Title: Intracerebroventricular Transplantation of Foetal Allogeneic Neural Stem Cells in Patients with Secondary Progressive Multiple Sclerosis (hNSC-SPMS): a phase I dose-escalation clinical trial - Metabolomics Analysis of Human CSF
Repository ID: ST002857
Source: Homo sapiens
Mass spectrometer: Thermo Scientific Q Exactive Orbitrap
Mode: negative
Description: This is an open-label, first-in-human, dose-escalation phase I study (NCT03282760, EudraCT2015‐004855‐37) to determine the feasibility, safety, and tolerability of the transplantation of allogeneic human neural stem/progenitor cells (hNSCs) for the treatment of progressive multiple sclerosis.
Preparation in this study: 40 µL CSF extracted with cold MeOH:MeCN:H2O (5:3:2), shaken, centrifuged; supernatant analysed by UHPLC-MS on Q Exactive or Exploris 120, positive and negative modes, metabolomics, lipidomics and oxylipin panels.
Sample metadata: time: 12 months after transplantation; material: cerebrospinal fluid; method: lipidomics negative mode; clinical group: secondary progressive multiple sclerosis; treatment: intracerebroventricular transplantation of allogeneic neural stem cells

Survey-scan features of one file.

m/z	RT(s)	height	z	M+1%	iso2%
222.9885	269	9.6e3	-	-	-
373.0637	269	7.7e3	-	-	-
227.1077	270	4.6e4	-	-	-
453.1693	270	4.5e4	-	-	-
297.1533	270	3.6e4	-	-	-
302.1481	270	1.6e4	-	-	-
273.9790	270	1.4e4	-	-	-
664.9839	270	1.0e4	-	-	-
680.5508	270	1.0e4	-	-	-
615.2974	270	8.9e3	-	-	-
159.1017	270	8.5e3	-	-	-
554.3468	270	8.4e3	-	-	-
144.8687	270	8.2e3	-	-	-
551.0331	270	2.3e4	-	-	-
205.0900	270	1.5e4	-	-	-
479.2559	270	1.3e4	-	-	-
715.0389	270	8.2e3	-	-	-
277.1846	271	8.9e4	-	-	-
291.2004	271	5.8e4	-	-	-
421.1874	271	5.7e4	-	-	-
761.3914	271	1.6e4	-	-	-
719.3446	271	1.6e4	-	-	-
859.7079	271	1.0e4	-	-	-
441.0184	271	9.8e3	-	-	-
433.1209	271	8.4e3	-	-	-
301.1449	271	6.8e4	-	-	-
469.0297	271	2.7e4	-	-	-
266.1515	271	1.4e4	-	-	-
233.1546	271	1.1e4	-	-	-
171.0656	271	8.7e3	-	-	-
210.1245	271	8.7e3	-	-	-
231.0905	271	7.8e3	-	-	-
385.1730	271	7.8e3	-	-	-
567.2973	272	1.9e4	-	-	-
239.1588	272	1.2e4	-	-	-
187.8842	272	1.1e4	-	-	-
195.0771	272	7.6e3	-	-	-
284.0309	272	6.2e3	-	-	-
243.0535	272	9.6e3	-	-	-
594.3759	272	9.3e3	-	-	-
743.3811	272	9.0e3	-	-	-
169.0862	272	8.2e3	-	-	-
585.2862	272	7.7e3	-	-	-
477.2139	272	3.6e4	-	-	-
453.2055	272	3.2e4	-	-	-
527.2565	272	1.7e4	-	-	-
357.1417	272	1.2e4	-	-	-
206.0933	272	7.6e3	-	-	-
197.9298	273	1.3e4	-	-	-
582.9808	273	1.2e4	-	-	-
300.0444	273	8.5e3	-	-	-
403.0008	273	2.1e4	-	-	-
519.2968	273	1.8e4	-	-	-
455.2025	273	1.2e4	-	-	-
225.9264	274	6.0e4	-	-	-
126.9039	274	3.4e4	-	-	-
489.2497	274	2.8e4	-	-	-
166.8346	274	1.1e4	-	-	-
164.0708	274	6.5e3	-	-	-
245.8950	274	2.7e4	-	-	-
414.1586	274	1.9e4	-	-	-
567.0066	274	1.8e4	-	-	-
717.6140	274	9.3e3	-	-	-
413.2226	274	9.3e3	-	-	-
186.9240	274	8.7e3	-	-	-
1027.8951	274	7.5e3	-	-	-
376.1855	275	2.0e4	-	-	-
463.2347	275	1.8e4	-	-	-
787.6737	275	9.1e3	-	-	-
127.0865	275	9.1e3	-	-	-
203.0592	275	9.0e3	-	-	-
429.1243	275	8.9e3	-	-	-
762.3953	275	8.5e3	-	-	-
223.1085	275	7.9e3	-	-	-
438.1773	275	1.4e4	-	-	-
289.0324	275	1.2e4	-	-	-
418.9742	275	7.9e3	-	-	-
454.1724	276	1.2e4	-	-	-
284.1621	276	8.1e3	-	-	-
242.1761	276	5.4e4	1	16	-
701.3342	276	1.8e4	-	-	-
422.1914	276	1.4e4	-	-	-
306.2008	276	1.3e4	-	-	-
196.8423	276	1.1e4	-	-	-
213.9259	276	1.0e4	-	-	-
199.1085	276	1.0e4	-	-	-
167.0194	276	9.3e3	-	-	-
128.0341	276	8.6e3	-	-	-
187.1334	276	8.3e3	-	-	-
196.0975	276	8.1e3	-	-	-
261.0296	276	6.6e3	-	-	-
265.1483	277	5.8e4	-	-	-
359.1505	277	1.0e4	-	-	-
285.1137	277	9.2e3	-	-	-
166.9929	277	3.1e4	-	-	-
425.2766	278	1.2e4	-	-	-
279.1640	278	9.4e3	-	-	-
511.2342	278	1.7e4	-	-	-
503.2024	278	1.4e4	-	-	-
215.0926	278	1.1e4	-	-	-
187.8842	278	8.4e3	-	-	-
159.9045	278	7.6e3	-	-	-
375.1818	279	7.3e4	-	-	-
207.1387	279	8.4e3	-	-	-
228.1110	279	7.0e3	-	-	-
371.1571	279	1.0e4	-	-	-
135.0441	279	9.1e3	-	-	-
213.1241	279	7.0e3	-	-	-
189.8609	280	3.0e4	-	-	-
490.2538	280	1.0e4	-	-	-
220.0139	280	1.0e4	-	-	-
241.1195	280	9.2e3	-	-	-
187.1083	280	8.3e3	-	-	-
497.1679	280	7.8e3	-	-	-
171.0656	280	6.8e3	-	-	-
282.2523	280	1.0e4	-	-	-
229.1444	280	9.4e3	-	-	-
241.1559	280	8.6e3	-	-	-
224.0322	280	6.3e4	-	-	-
181.9521	280	1.9e4	-	-	-
554.3465	280	1.1e4	-	-	-
330.2918	280	9.8e3	-	-	-
126.0549	280	9.7e3	-	-	-
195.9327	281	3.5e4	-	-	-
320.9548	281	2.0e4	-	-	-
162.9646	281	1.6e4	-	-	-
192.9581	282	1.2e5	-	-	-
219.9774	282	8.8e4	-	-	-
203.9996	282	7.7e4	-	-	-
194.9552	282	4.3e4	-	-	-
190.8586	282	1.8e4	-	-	-
192.9944	282	1.7e4	-	-	-
350.9484	282	1.6e4	-	-	-
178.9423	282	1.5e4	-	-	-
247.0138	282	1.4e4	-	-	-
205.9974	282	1.3e4	-	-	-
171.0142	282	1.2e4	-	-	-
240.9688	282	1.2e4	-	-	-
188.9713	282	1.0e4	-	-	-
330.9838	282	9.8e3	-	-	-
337.9453	282	9.6e3	-	-	-
156.9900	282	8.4e3	-	-	-
176.9804	282	1.2e5	1	12	43
374.9928	282	1.1e5	-	-	-
344.9996	282	6.7e4	-	-	-
334.9706	282	4.5e4	1	21	52
361.9901	282	3.5e4	-	-	-
394.9818	282	3.1e4	-	-	-
360.9773	282	2.4e4	-	-	-
501.0270	282	2.1e4	-	-	-
346.0120	282	2.0e4	-	-	-
524.1125	282	1.9e4	-	-	-
320.9900	282	1.8e4	-	-	-
364.9886	282	1.6e4	-	-	-
167.8336	282	1.6e4	-	-	-
517.0046	282	1.3e4	-	-	-
347.9742	282	1.2e4	-	-	-
377.9674	282	1.1e4	-	-	-
275.0455	282	1.1e4	-	-	-
259.1220	282	1.0e4	-	-	-
210.0665	282	6.6e3	-	-	-
220.9958	283	6.3e4	-	-	-
157.0349	283	5.2e4	-	-	-
329.0221	283	5.0e4	1	27	36
379.0043	283	4.0e4	-	-	-
441.0183	283	4.0e4	-	-	-
378.9841	283	3.1e4	-	-	-
392.9658	283	3.0e4	-	-	-
222.9770	283	2.6e4	-	-	-
284.9911	283	2.3e4	-	-	-
393.9630	283	2.3e4	-	-	-
380.0058	283	1.8e4	-	-	-
476.9850	283	1.8e4	-	-	-
456.9958	283	1.5e4	-	-	-
201.3222	283	1.4e4	-	-	-
212.9476	283	1.4e4	-	-	-
485.0490	283	1.1e4	-	-	-
172.9935	283	1.0e4	-	-	-
352.9449	283	9.0e3	-	-	-
238.9899	283	5.9e4	-	-	-
376.9881	283	5.7e4	-	-	-
237.9925	283	5.2e4	-	-	-
269.0135	283	4.3e4	-	-	-
425.0408	283	3.1e4	-	-	-
194.9814	283	2.9e4	-	-	-
258.9843	283	1.9e4	-	-	-
286.0022	283	1.8e4	-	-	-
243.9532	283	1.6e4	-	-	-
279.0760	283	1.6e4	-	-	-
341.1096	283	1.6e4	-	-	-
352.9334	283	1.1e4	-	-	-
301.9813	283	1.1e4	-	-	-
231.0905	283	8.6e3	-	-	-
378.9509	283	8.4e3	-	-	-
299.0067	284	1.2e5	1	11	-
400.9989	284	4.6e4	1	28	-
303.0229	284	4.0e4	1	27	-
318.9938	284	3.8e4	-	-	-
377.9856	284	3.1e4	-	-	-
254.9488	284	2.4e4	-	-	-
